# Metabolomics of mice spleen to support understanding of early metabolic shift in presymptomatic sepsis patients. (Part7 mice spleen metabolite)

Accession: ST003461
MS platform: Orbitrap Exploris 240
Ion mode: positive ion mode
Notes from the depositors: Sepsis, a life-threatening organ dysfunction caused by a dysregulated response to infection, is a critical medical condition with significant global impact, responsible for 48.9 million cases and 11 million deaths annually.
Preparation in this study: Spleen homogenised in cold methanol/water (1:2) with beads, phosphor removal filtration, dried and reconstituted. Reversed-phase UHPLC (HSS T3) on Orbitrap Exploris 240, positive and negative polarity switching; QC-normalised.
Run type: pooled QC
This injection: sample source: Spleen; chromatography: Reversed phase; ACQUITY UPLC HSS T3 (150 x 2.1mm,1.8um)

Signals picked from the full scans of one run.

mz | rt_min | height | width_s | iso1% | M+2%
456.761 | 5.75 | 3.7e5 | 3 | 43 | -
485.236 | 5.75 | 3.6e5 | 3 | - | -
256.850 | 5.75 | 3.5e5 | 3 | - | -
455.747 | 5.75 | 3.4e5 | 3 | 72 | -
316.187 | 5.75 | 3.3e5 | 7 | - | -
416.287 | 5.75 | 3.1e5 | 3 | - | -
666.718 | 5.77 | 1.1e6 | 3 | - | -
162.076 | 5.77 | 9.7e5 | 3 | - | -
275.124 | 5.77 | 9.2e5 | 3 | - | -
788.250 | 5.77 | 9.1e5 | 3 | - | -
810.443 | 5.77 | 8.7e5 | 3 | 16 | -
804.255 | 5.77 | 8.5e5 | 3 | - | -
666.550 | 5.77 | 7.9e5 | 4 | 125 | -
788.651 | 5.77 | 7.3e5 | 3 | - | -
804.055 | 5.77 | 7.2e5 | 3 | - | -
788.450 | 5.77 | 6.9e5 | 3 | - | -
804.457 | 5.77 | 6.5e5 | 3 | - | -
803.855 | 5.77 | 5.2e5 | 3 | 45 | -
788.853 | 5.77 | 5.0e5 | 2 | - | -
810.843 | 5.77 | 5.0e5 | 3 | - | -
311.124 | 5.77 | 4.8e5 | 3 | - | -
802.663 | 5.77 | 4.7e5 | 3 | - | -
666.383 | 5.77 | 4.5e5 | 3 | - | -
788.048 | 5.77 | 4.2e5 | 4 | 51 | -
360.870 | 5.77 | 4.2e5 | 3 | 76 | -
804.655 | 5.77 | 3.9e5 | 3 | - | -
667.052 | 5.77 | 3.8e5 | 3 | - | -
88.874 | 5.77 | 3.3e5 | 3 | - | -
233.096 | 5.77 | 3.3e5 | 3 | - | -
810.242 | 5.77 | 3.1e5 | 3 | 77 | -
359.228 | 5.77 | 3.0e5 | 3 | - | -
333.724 | 5.77 | 2.8e5 | 3 | - | -
494.265 | 5.77 | 2.8e5 | 3 | - | -
803.064 | 5.77 | 2.8e5 | 3 | - | -
281.150 | 5.78 | 2.8e6 | 3 | 17 | 6
595.325 | 5.78 | 1.6e6 | 3 | 57 | -
412.219 | 5.78 | 9.1e5 | 3 | - | -
283.126 | 5.78 | 8.1e5 | 3 | - | -
282.142 | 5.79 | 1.7e6 | 4 | 9 | -
242.100 | 5.79 | 1.4e6 | 3 | - | -
373.208 | 5.79 | 7.1e5 | 3 | - | -
360.213 | 5.79 | 5.5e5 | 3 | - | -
393.225 | 5.79 | 4.5e5 | 3 | - | -
290.171 | 5.79 | 4.3e5 | 3 | - | -
567.294 | 5.79 | 3.7e5 | 3 | - | -
571.314 | 5.79 | 3.5e5 | 4 | - | -
614.944 | 5.79 | 3.1e5 | 3 | - | -
259.105 | 5.80 | 2.2e6 | 3 | - | -
473.240 | 5.80 | 1.9e6 | 2 | - | -
240.079 | 5.80 | 9.5e5 | 3 | - | -
643.341 | 5.80 | 5.2e5 | 3 | - | -
352.187 | 5.80 | 4.6e5 | 5 | - | -
482.764 | 5.80 | 3.7e5 | 3 | 52 | -
269.160 | 5.80 | 3.7e5 | 5 | - | -
530.293 | 5.80 | 3.6e5 | 3 | - | -
487.275 | 5.80 | 3.5e5 | 3 | - | -
404.229 | 5.81 | 1.2e6 | 3 | 20 | -
460.751 | 5.81 | 1.1e6 | 3 | - | -
333.156 | 5.81 | 7.5e5 | 3 | - | -
379.197 | 5.81 | 6.6e5 | 3 | - | -
384.115 | 5.81 | 4.9e5 | 3 | - | -
388.219 | 5.81 | 3.9e5 | 3 | - | -
337.048 | 5.81 | 3.0e5 | 3 | - | -
555.326 | 5.81 | 2.9e5 | 3 | - | -
136.076 | 5.82 | 2.0e6 | 3 | - | -
400.198 | 5.82 | 1.4e6 | 5 | 25 | -
137.060 | 5.82 | 1.1e6 | 3 | - | -
218.079 | 5.82 | 1.0e6 | 3 | - | -
464.025 | 5.82 | 6.6e5 | 3 | 63 | -
636.338 | 5.82 | 6.2e5 | 3 | - | -
464.275 | 5.82 | 6.0e5 | 3 | - | -
927.043 | 5.82 | 5.6e5 | 3 | 107 | -
104.053 | 5.82 | 4.7e5 | 3 | - | -
331.198 | 5.82 | 4.4e5 | 3 | - | -
625.691 | 5.82 | 4.0e5 | 3 | 65 | -
544.234 | 5.82 | 4.0e5 | 3 | - | -
147.044 | 5.82 | 3.5e5 | 3 | - | -
68.708 | 5.82 | 3.2e5 | 3 | - | -
68.745 | 5.82 | 3.2e5 | 3 | - | -
528.267 | 5.82 | 3.1e5 | 3 | 51 | -
297.145 | 5.83 | 1.4e6 | 3 | - | -
404.193 | 5.83 | 1.4e6 | 3 | 23 | -
288.192 | 5.83 | 6.2e5 | 5 | - | -
414.253 | 5.83 | 4.7e5 | 4 | 57 | -
460.277 | 5.83 | 4.5e5 | 3 | - | -
666.116 | 5.83 | 4.0e5 | 3 | 67 | -
696.716 | 5.83 | 2.9e5 | 3 | 124 | -
652.046 | 5.83 | 2.8e5 | 3 | - | -
431.219 | 5.84 | 2.7e6 | 3 | 35 | -
782.653 | 5.84 | 2.5e6 | 3 | - | -
247.129 | 5.84 | 2.2e6 | 3 | - | -
782.854 | 5.84 | 1.5e6 | 3 | - | -
782.052 | 5.84 | 1.5e6 | 3 | 61 | -
143.118 | 5.84 | 1.4e6 | 3 | - | -
468.275 | 5.84 | 8.7e5 | 4 | 57 | -
211.105 | 5.84 | 6.2e5 | 3 | - | -
398.228 | 5.84 | 5.2e5 | 4 | - | -
919.046 | 5.84 | 4.9e5 | 3 | 95 | -
171.113 | 5.84 | 4.7e5 | 3 | - | -
705.392 | 5.84 | 3.9e5 | 3 | 121 | -
652.855 | 5.84 | 3.7e5 | 4 | - | -
758.109 | 5.84 | 3.1e5 | 3 | 114 | -
429.229 | 5.84 | 3.0e5 | 4 | - | -
425.239 | 5.85 | 1.7e6 | 3 | - | -
245.090 | 5.85 | 9.0e5 | 3 | - | -
308.158 | 5.85 | 7.8e5 | 4 | 21 | -
595.344 | 5.85 | 6.4e5 | 3 | 69 | -
300.155 | 5.85 | 3.5e5 | 3 | - | -
803.063 | 5.85 | 3.3e5 | 2 | - | -
185.128 | 5.86 | 2.5e6 | 3 | - | -
303.064 | 5.86 | 9.8e5 | 3 | - | -
204.136 | 5.86 | 9.0e5 | 3 | - | -
802.662 | 5.86 | 7.9e5 | 3 | - | -
802.462 | 5.86 | 7.6e5 | 3 | - | -
241.095 | 5.86 | 7.3e5 | 3 | - | -
459.190 | 5.86 | 6.8e5 | 3 | - | -
104.071 | 5.86 | 6.4e5 | 3 | - | -
802.863 | 5.86 | 6.3e5 | 3 | - | -
401.287 | 5.86 | 6.2e5 | 3 | - | -
886.844 | 5.86 | 5.9e5 | 3 | 105 | -
320.164 | 5.86 | 5.5e5 | 3 | - | -
660.314 | 5.86 | 5.3e5 | 3 | - | -
853.162 | 5.86 | 4.6e5 | 3 | 159 | -
373.244 | 5.86 | 4.5e5 | 3 | - | -
384.717 | 5.86 | 4.0e5 | 7 | - | -
217.118 | 5.86 | 3.5e5 | 3 | - | -
344.181 | 5.86 | 3.4e5 | 3 | - | -
510.290 | 5.86 | 3.3e5 | 3 | - | -
173.092 | 5.86 | 2.9e5 | 5 | - | -
737.524 | 5.86 | 2.7e5 | 3 | - | -
642.043 | 5.87 | 2.2e6 | 4 | 104 | -
274.176 | 5.87 | 1.2e6 | 3 | - | -
737.397 | 5.87 | 4.1e5 | 2 | - | -
235.111 | 5.87 | 4.1e5 | 3 | - | -
459.748 | 5.87 | 3.0e5 | 3 | - | -
255.131 | 5.89 | 2.1e6 | 3 | 12 | -
502.257 | 5.89 | 1.0e6 | 3 | 48 | -
435.281 | 5.89 | 9.3e5 | 3 | 25 | -
290.171 | 5.89 | 8.2e5 | 3 | - | -
215.139 | 5.89 | 6.8e5 | 3 | - | -
585.851 | 5.89 | 6.4e5 | 3 | 77 | -
312.153 | 5.89 | 3.9e5 | 3 | - | -
502.298 | 5.89 | 3.7e5 | 3 | - | -
187.144 | 5.89 | 2.9e5 | 3 | - | -
306.145 | 5.90 | 1.5e6 | 3 | 18 | -
384.772 | 5.90 | 1.5e6 | 3 | 42 | -
381.211 | 5.90 | 8.2e5 | 3 | - | -
256.850 | 5.90 | 4.4e5 | 3 | - | -
438.255 | 5.90 | 4.1e5 | 2 | - | -
424.699 | 5.91 | 2.4e6 | 3 | 43 | -
281.099 | 5.91 | 1.8e6 | 3 | - | -
547.809 | 5.91 | 1.2e6 | 3 | 57 | -
333.192 | 5.91 | 9.7e5 | 3 | 19 | -
730.386 | 5.91 | 6.8e5 | 3 | 111 | -
544.322 | 5.91 | 6.2e5 | 3 | 54 | -
300.192 | 5.91 | 4.3e5 | 5 | - | -
393.212 | 5.91 | 4.3e5 | 3 | - | -
528.788 | 5.91 | 3.7e5 | 3 | 85 | -
269.160 | 5.91 | 3.2e5 | 3 | - | -
604.350 | 5.91 | 3.1e5 | 3 | - | -
669.362 | 5.91 | 3.1e5 | 6 | 59 | -
550.317 | 5.91 | 3.0e5 | 3 | - | -
550.117 | 5.91 | 2.9e5 | 3 | - | -
331.198 | 5.91 | 2.8e5 | 5 | - | -
792.249 | 5.92 | 2.8e6 | 4 | - | -
792.048 | 5.92 | 2.8e6 | 3 | 8 | -
660.376 | 5.92 | 2.7e6 | 3 | - | -
792.450 | 5.92 | 2.5e6 | 3 | - | -
660.208 | 5.92 | 2.3e6 | 3 | 69 | -
792.650 | 5.92 | 1.5e6 | 3 | - | -
791.848 | 5.92 | 1.3e6 | 3 | 60 | -
594.026 | 5.92 | 1.3e6 | 3 | 93 | -
660.710 | 5.92 | 1.1e6 | 3 | - | -
320.124 | 5.92 | 1.0e6 | 3 | - | -
660.042 | 5.92 | 8.7e5 | 4 | 26 | -
253.128 | 5.92 | 7.4e5 | 3 | - | -
318.202 | 5.92 | 5.8e5 | 3 | - | -
734.743 | 5.92 | 5.8e5 | 3 | 163 | -
436.237 | 5.92 | 5.0e5 | 5 | 51 | -
304.187 | 5.93 | 6.9e5 | 5 | - | -
795.052 | 5.93 | 6.5e5 | 3 | - | -
795.252 | 5.93 | 5.4e5 | 3 | - | -
662.713 | 5.93 | 5.2e5 | 5 | - | -
662.544 | 5.93 | 5.0e5 | 3 | 92 | -
330.179 | 5.93 | 4.9e5 | 3 | - | -
794.851 | 5.93 | 4.4e5 | 3 | - | -
326.169 | 5.93 | 3.5e5 | 4 | - | -
794.651 | 5.93 | 3.3e5 | 3 | - | -
795.453 | 5.93 | 3.1e5 | 4 | - | -
416.287 | 5.93 | 2.8e5 | 4 | - | -
439.224 | 5.94 | 2.2e6 | 3 | 46 | -
304.150 | 5.94 | 1.7e6 | 3 | - | -
466.273 | 5.94 | 8.3e5 | 3 | 53 | -
345.145 | 5.94 | 8.2e5 | 3 | 24 | -
276.181 | 5.94 | 7.8e5 | 3 | - | -
393.266 | 5.94 | 3.5e5 | 4 | 42 | -
380.230 | 5.94 | 3.1e5 | 3 | - | -
810.464 | 5.94 | 3.0e5 | 2 | 84 | -
85.065 | 5.94 | 2.9e5 | 3 | - | -
253.152 | 5.95 | 1.7e6 | 3 | - | -
261.090 | 5.95 | 1.4e6 | 3 | - | -
313.122 | 5.95 | 1.3e6 | 4 | 15 | -
476.248 | 5.95 | 6.9e5 | 3 | 54 | -
246.091 | 5.95 | 3.6e5 | 3 | - | -
316.073 | 5.95 | 3.0e5 | 3 | - | -
328.187 | 5.95 | 2.9e5 | 3 | - | -
199.144 | 5.96 | 1.3e6 | 3 | - | -
442.748 | 5.96 | 1.3e6 | 3 | 44 | -
310.174 | 5.96 | 1.2e6 | 3 | - | -
365.182 | 5.96 | 8.6e5 | 4 | 42 | -
623.036 | 5.96 | 3.2e5 | 3 | 129 | -
361.198 | 5.97 | 1.6e6 | 3 | - | -
462.288 | 5.97 | 1.5e6 | 3 | 52 | -
325.139 | 5.97 | 9.0e5 | 3 | - | -
463.531 | 5.97 | 7.8e5 | 3 | 65 | -
334.161 | 5.97 | 7.7e5 | 3 | - | -
330.202 | 5.97 | 5.0e5 | 5 | - | -
369.213 | 5.97 | 4.8e5 | 3 | - | -
581.026 | 5.97 | 4.6e5 | 3 | - | -
532.288 | 5.97 | 4.0e5 | 3 | - | -
556.309 | 5.97 | 3.8e5 | 3 | 107 | -
357.213 | 5.97 | 3.8e5 | 3 | - | -
837.447 | 5.97 | 3.5e5 | 3 | - | -
246.145 | 5.97 | 3.4e5 | 3 | - | -
692.371 | 5.97 | 3.2e5 | 2 | 84 | -
678.382 | 5.98 | 1.4e6 | 3 | 118 | -
689.027 | 5.98 | 1.3e6 | 3 | 84 | -
74.599 | 5.98 | 1.2e6 | 2 | - | -
283.126 | 5.98 | 1.2e6 | 3 | - | -
74.562 | 5.98 | 1.1e6 | 2 | - | -
504.294 | 5.98 | 9.8e5 | 3 | - | -
463.781 | 5.98 | 7.7e5 | 3 | 39 | -
670.320 | 5.98 | 7.1e5 | 3 | 63 | -
355.905 | 5.98 | 6.9e5 | 2 | 51 | -
333.143 | 5.98 | 5.3e5 | 3 | - | -
688.693 | 5.98 | 5.0e5 | 3 | - | -
197.128 | 5.98 | 4.3e5 | 3 | - | -
465.780 | 5.98 | 3.8e5 | 4 | - | -
696.354 | 5.98 | 3.7e5 | 2 | - | -
441.198 | 5.98 | 3.5e5 | 3 | - | -
361.069 | 5.98 | 3.4e5 | 3 | - | -
926.054 | 5.98 | 2.9e5 | 3 | - | -
225.121 | 6.00 | 2.2e6 | 3 | - | -
255.132 | 6.00 | 1.3e6 | 3 | - | -
332.218 | 6.00 | 9.3e5 | 3 | 16 | -
215.139 | 6.00 | 7.3e5 | 3 | - | -
120.065 | 6.00 | 6.0e5 | 3 | - | -
483.256 | 6.00 | 5.7e5 | 3 | - | -
405.680 | 6.00 | 5.1e5 | 3 | 37 | -
458.746 | 6.00 | 4.9e5 | 3 | 38 | -
415.219 | 6.00 | 4.7e5 | 3 | - | -
613.535 | 6.00 | 3.5e5 | 3 | - | -
362.164 | 6.01 | 1.9e6 | 3 | 34 | -
507.269 | 6.01 | 1.1e6 | 3 | 58 | -
274.212 | 6.01 | 9.7e5 | 3 | - | -
256.175 | 6.01 | 9.2e5 | 3 | - | -
133.086 | 6.01 | 6.0e5 | 3 | - | -
269.096 | 6.01 | 5.9e5 | 3 | - | -
645.394 | 6.01 | 4.7e5 | 3 | - | -
359.229 | 6.01 | 4.0e5 | 3 | - | -
723.321 | 6.01 | 3.4e5 | 3 | - | -
685.865 | 6.01 | 3.2e5 | 3 | - | -
626.307 | 6.01 | 2.7e5 | 3 | - | -
562.333 | 6.01 | 2.7e5 | 3 | - | -
219.134 | 6.02 | 2.8e6 | 3 | - | -
708.404 | 6.02 | 1.7e6 | 3 | 33 | -
269.111 | 6.02 | 1.5e6 | 3 | - | -
229.118 | 6.02 | 1.3e6 | 3 | - | -
201.123 | 6.02 | 9.6e5 | 3 | - | -
371.265 | 6.02 | 7.9e5 | 3 | - | -
576.678 | 6.02 | 7.9e5 | 3 | - | -
646.716 | 6.02 | 7.3e5 | 3 | 115 | -
595.016 | 6.02 | 7.2e5 | 3 | 95 | -
304.187 | 6.02 | 6.2e5 | 5 | - | -
289.116 | 6.02 | 4.0e5 | 3 | - | -
864.011 | 6.02 | 4.0e5 | 2 | - | -
351.243 | 6.02 | 3.2e5 | 3 | - | -
712.400 | 6.02 | 3.0e5 | 3 | - | -
485.539 | 6.02 | 2.9e5 | 3 | - | -
576.343 | 6.03 | 1.5e6 | 3 | - | -
302.207 | 6.03 | 1.2e6 | 3 | - | -
334.140 | 6.03 | 1.0e6 | 3 | - | -
521.553 | 6.03 | 6.8e5 | 3 | - | -
293.117 | 6.03 | 6.8e5 | 3 | - | -
345.213 | 6.03 | 6.4e5 | 3 | - | -
521.803 | 6.03 | 4.1e5 | 3 | - | -
618.342 | 6.03 | 3.8e5 | 2 | - | -
324.190 | 6.03 | 3.1e5 | 3 | - | -
450.216 | 6.03 | 2.9e5 | 3 | - | -
702.060 | 6.03 | 2.7e5 | 3 | - | -
744.087 | 6.04 | 7.3e5 | 3 | 133 | -
221.095 | 6.04 | 6.5e5 | 3 | - | -
581.869 | 6.04 | 4.4e5 | 3 | - | -
373.245 | 6.04 | 4.1e5 | 3 | - | -
391.730 | 6.04 | 3.1e5 | 3 | - | -
187.108 | 6.04 | 2.9e5 | 8 | - | -
795.249 | 6.04 | 2.8e5 | 3 | - | -
257.093 | 6.05 | 2.1e6 | 3 | - | -
292.133 | 6.05 | 1.9e6 | 3 | - | -
218.085 | 6.05 | 1.1e6 | 3 | - | -
296.158 | 6.05 | 1.1e6 | 3 | - | -
104.053 | 6.05 | 1.0e6 | 3 | - | -
654.358 | 6.05 | 8.0e5 | 3 | - | -
310.140 | 6.05 | 7.8e5 | 3 | - | -
189.106 | 6.05 | 6.0e5 | 3 | - | -
452.285 | 6.05 | 4.0e5 | 3 | - | -
437.276 | 6.05 | 3.5e5 | 2 | - | -
488.320 | 6.05 | 3.4e5 | 3 | - | -
677.328 | 6.05 | 3.4e5 | 3 | - | -
591.350 | 6.05 | 3.3e5 | 3 | - | -
502.323 | 6.05 | 3.3e5 | 4 | - | -
368.229 | 6.05 | 3.1e5 | 3 | - | -
661.359 | 6.05 | 3.0e5 | 3 | 45 | -
398.720 | 6.05 | 3.0e5 | 3 | - | -
275.100 | 6.06 | 2.4e6 | 3 | - | -
596.775 | 6.06 | 1.4e6 | 3 | 67 | -
410.227 | 6.06 | 1.2e6 | 3 | 40 | -
681.404 | 6.06 | 1.1e6 | 3 | - | -
260.161 | 6.06 | 1.1e6 | 3 | - | -
499.785 | 6.06 | 8.7e5 | 3 | 40 | -
641.362 | 6.06 | 6.5e5 | 3 | - | -
456.767 | 6.06 | 6.3e5 | 3 | 47 | -
652.701 | 6.06 | 5.7e5 | 2 | 69 | -
686.360 | 6.06 | 4.7e5 | 4 | 69 | -
242.150 | 6.06 | 4.5e5 | 3 | - | -
282.120 | 6.06 | 4.5e5 | 3 | - | -
207.113 | 6.06 | 3.5e5 | 3 | - | -
321.184 | 6.06 | 3.0e5 | 3 | - | -
541.298 | 6.06 | 2.9e5 | 3 | - | -
416.231 | 6.06 | 2.8e5 | 3 | - | -
377.714 | 6.06 | 2.7e5 | 3 | - | -
516.778 | 6.07 | 2.4e6 | 3 | 59 | -
491.260 | 6.07 | 2.0e6 | 3 | 27 | -
633.359 | 6.07 | 1.8e6 | 3 | 102 | -
350.171 | 6.07 | 1.4e6 | 5 | 18 | -
166.086 | 6.07 | 9.9e5 | 3 | 11 | -
116.071 | 6.07 | 9.7e5 | 14 | - | -
435.271 | 6.07 | 7.8e5 | 3 | - | -
407.265 | 6.07 | 7.6e5 | 3 | - | -
292.171 | 6.07 | 7.6e5 | 3 | - | -
817.948 | 6.07 | 6.6e5 | 2 | 83 | -
694.377 | 6.07 | 6.2e5 | 3 | 67 | -
606.877 | 6.07 | 5.9e5 | 2 | - | -
583.335 | 6.07 | 5.6e5 | 3 | - | -
682.892 | 6.07 | 4.5e5 | 3 | - | -
490.744 | 6.07 | 4.5e5 | 3 | - | -
189.123 | 6.07 | 4.2e5 | 3 | - | -
376.724 | 6.07 | 3.7e5 | 3 | - | -
416.287 | 6.07 | 3.7e5 | 4 | - | -
346.197 | 6.07 | 3.5e5 | 3 | - | -
302.111 | 6.08 | 2.4e6 | 3 | - | -
700.068 | 6.08 | 2.1e6 | 5 | 98 | -
302.219 | 6.08 | 1.9e6 | 3 | - | -
543.387 | 6.08 | 1.8e6 | 3 | 31 | -
263.103 | 6.08 | 1.3e6 | 3 | - | -
675.726 | 6.08 | 1.1e6 | 3 | 102 | -
347.208 | 6.08 | 9.3e5 | 2 | - | -
638.031 | 6.08 | 9.3e5 | 3 | 113 | -
413.240 | 6.08 | 7.3e5 | 4 | - | -
546.305 | 6.08 | 5.6e5 | 4 | - | -
344.181 | 6.08 | 4.1e5 | 3 | - | -
525.554 | 6.08 | 4.0e5 | 5 | - | -
507.297 | 6.08 | 3.2e5 | 3 | - | -
580.684 | 6.08 | 2.9e5 | 3 | - | -
743.372 | 6.09 | 1.1e6 | 3 | 42 | -
300.199 | 6.09 | 9.1e5 | 4 | 38 | -
371.229 | 6.09 | 8.8e5 | 4 | 19 | -
584.304 | 6.09 | 5.4e5 | 2 | - | -
251.137 | 6.09 | 4.5e5 | 11 | - | -
430.266 | 6.09 | 3.7e5 | 3 | - | -
400.184 | 6.09 | 3.0e5 | 4 | - | -
213.160 | 6.11 | 2.5e6 | 3 | - | -
354.200 | 6.11 | 2.3e6 | 3 | - | -
420.911 | 6.11 | 2.1e6 | 3 | 63 | -
378.202 | 6.11 | 2.0e6 | 6 | 19 | -
603.574 | 6.11 | 1.4e6 | 3 | - | -
599.391 | 6.11 | 1.2e6 | 3 | 27 | -
532.253 | 6.11 | 1.2e6 | 3 | 56 | -
804.095 | 6.11 | 1.1e6 | 3 | 101 | -
603.323 | 6.11 | 1.1e6 | 3 | 77 | -
314.207 | 6.11 | 9.5e5 | 4 | - | -
758.408 | 6.11 | 9.2e5 | 3 | 88 | -
560.366 | 6.11 | 8.5e5 | 3 | - | -
318.148 | 6.11 | 7.4e5 | 3 | - | -
277.118 | 6.11 | 6.7e5 | 3 | - | -
597.330 | 6.11 | 4.9e5 | 2 | - | -
419.753 | 6.11 | 4.9e5 | 3 | - | -
604.075 | 6.11 | 4.4e5 | 3 | - | -
413.222 | 6.11 | 3.1e5 | 3 | - | -
279.080 | 6.11 | 2.8e5 | 3 | - | -
449.261 | 6.11 | 2.7e5 | 3 | - | -
506.297 | 6.11 | 2.7e5 | 4 | - | -
359.265 | 6.12 | 2.5e6 | 3 | 16 | -
699.406 | 6.12 | 1.9e6 | 3 | 109 | -
261.144 | 6.12 | 1.5e6 | 3 | - | -
524.806 | 6.12 | 8.5e5 | 3 | 86 | -
545.623 | 6.12 | 5.8e5 | 3 | - | -
316.127 | 6.12 | 5.4e5 | 3 | - | -
435.224 | 6.12 | 5.1e5 | 3 | - | -
892.918 | 6.12 | 4.5e5 | 3 | - | -
